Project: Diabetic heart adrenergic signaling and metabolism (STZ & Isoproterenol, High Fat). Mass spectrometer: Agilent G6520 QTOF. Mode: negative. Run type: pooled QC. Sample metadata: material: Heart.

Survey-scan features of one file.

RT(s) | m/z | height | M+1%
1502 | 965.967 | 1.8e3 | 27
1508 | 194.894 | 1.8e3 | -
1509 | 1121.982 | 8.3e2 | -
1510 | 338.876 | 8.9e2 | -
1514 | 1009.974 | 8.1e2 | -
1516 | 441.997 | 8.1e2 | -
1518 | 194.909 | 1.7e3 | -
1524 | 808.082 | 1.3e3 | 30
1524 | 398.845 | 9.5e2 | -
1527 | 136.928 | 4.1e3 | -
1527 | 260.905 | 1.1e3 | -
1529 | 318.871 | 1.0e3 | -
1531 | 260.905 | 8.6e2 | -
1531 | 316.869 | 8.3e2 | -
1532 | 1112.948 | 1.2e3 | -
1532 | 380.886 | 8.8e2 | -
1533 | 116.952 | 1.7e3 | -
1535 | 318.867 | 9.2e2 | -
1536 | 395.850 | 9.3e2 | -
1536 | 347.024 | 8.5e2 | -
1540 | 366.869 | 1.1e3 | -
1544 | 174.945 | 1.7e3 | -
1545 | 122.961 | 1.7e3 | -
1545 | 293.877 | 1.0e3 | -
1546 | 426.001 | 8.5e2 | -
1548 | 173.947 | 1.9e3 | -
1549 | 312.892 | 2.8e3 | -
1549 | 156.937 | 1.4e3 | -
1549 | 314.890 | 1.0e3 | -
1550 | 116.950 | 1.2e3 | -
1551 | 194.908 | 1.5e3 | -
1551 | 440.853 | 1.3e3 | -
1552 | 364.873 | 1.9e3 | -
1552 | 330.902 | 1.0e3 | -
1553 | 505.967 | 2.7e3 | 19
1553 | 456.814 | 8.1e2 | -
1555 | 274.866 | 1.3e3 | -
1555 | 138.932 | 1.0e3 | -
1558 | 335.886 | 1.6e3 | -
1564 | 330.900 | 1.2e3 | -
1565 | 398.848 | 9.6e2 | -
1566 | 194.895 | 2.1e3 | -
1567 | 116.953 | 1.7e3 | -
1567 | 138.931 | 8.7e2 | -
1567 | 456.810 | 8.2e2 | -
1568 | 744.057 | 3.0e3 | 31
1568 | 174.945 | 2.1e3 | -
1568 | 766.063 | 1.3e3 | -
1568 | 314.891 | 1.1e3 | -
1569 | 371.522 | 1.5e3 | -
1570 | 259.909 | 1.4e3 | -
1570 | 228.999 | 8.3e2 | -
1572 | 372.955 | 9.6e2 | -
1573 | 262.992 | 3.4e3 | -
1573 | 447.985 | 3.1e3 | 16
1573 | 294.875 | 1.1e3 | -
1575 | 198.943 | 2.3e3 | -
1576 | 338.880 | 1.3e3 | -
1577 | 395.850 | 9.4e2 | -
1577 | 311.892 | 8.5e2 | -
1578 | 337.883 | 1.6e3 | -
1578 | 230.903 | 8.3e2 | -
1579 | 350.841 | 8.3e2 | -
1580 | 260.906 | 1.3e3 | -
1580 | 330.896 | 1.0e3 | -
1580 | 318.872 | 9.1e2 | -
1584 | 196.893 | 1.8e3 | -
1588 | 259.906 | 1.4e3 | -
1588 | 275.087 | 8.4e2 | -
1589 | 234.910 | 4.2e3 | -
1591 | 432.246 | 1.2e3 | -
1591 | 294.980 | 8.9e2 | -
1591 | 505.244 | 8.6e2 | -
1591 | 574.286 | 8.1e2 | -
1592 | 287.899 | 1.6e3 | -
1592 | 473.265 | 1.0e3 | -
1592 | 332.842 | 8.7e2 | -
1592 | 209.923 | 8.3e2 | -
1593 | 294.877 | 1.0e3 | -
1594 | 366.872 | 1.1e3 | -
1594 | 274.866 | 1.0e3 | -
1594 | 501.254 | 9.1e2 | -
1595 | 210.919 | 2.5e3 | -
1595 | 657.321 | 8.1e2 | -
1596 | 475.280 | 1.0e3 | -
1596 | 675.328 | 9.1e2 | 61
1596 | 587.292 | 8.5e2 | -
1596 | 372.954 | 8.4e2 | -
1597 | 233.912 | 4.2e3 | -
1597 | 194.899 | 2.9e3 | -
1597 | 447.257 | 1.5e3 | -
1597 | 637.327 | 8.6e2 | -
1597 | 685.326 | 8.1e2 | -
1598 | 607.354 | 1.4e3 | -
1598 | 683.328 | 9.5e2 | -
1598 | 592.308 | 9.1e2 | -
1598 | 665.318 | 8.5e2 | -
1599 | 288.896 | 4.5e3 | 16
1599 | 461.260 | 1.8e3 | -
1599 | 727.341 | 1.3e3 | -
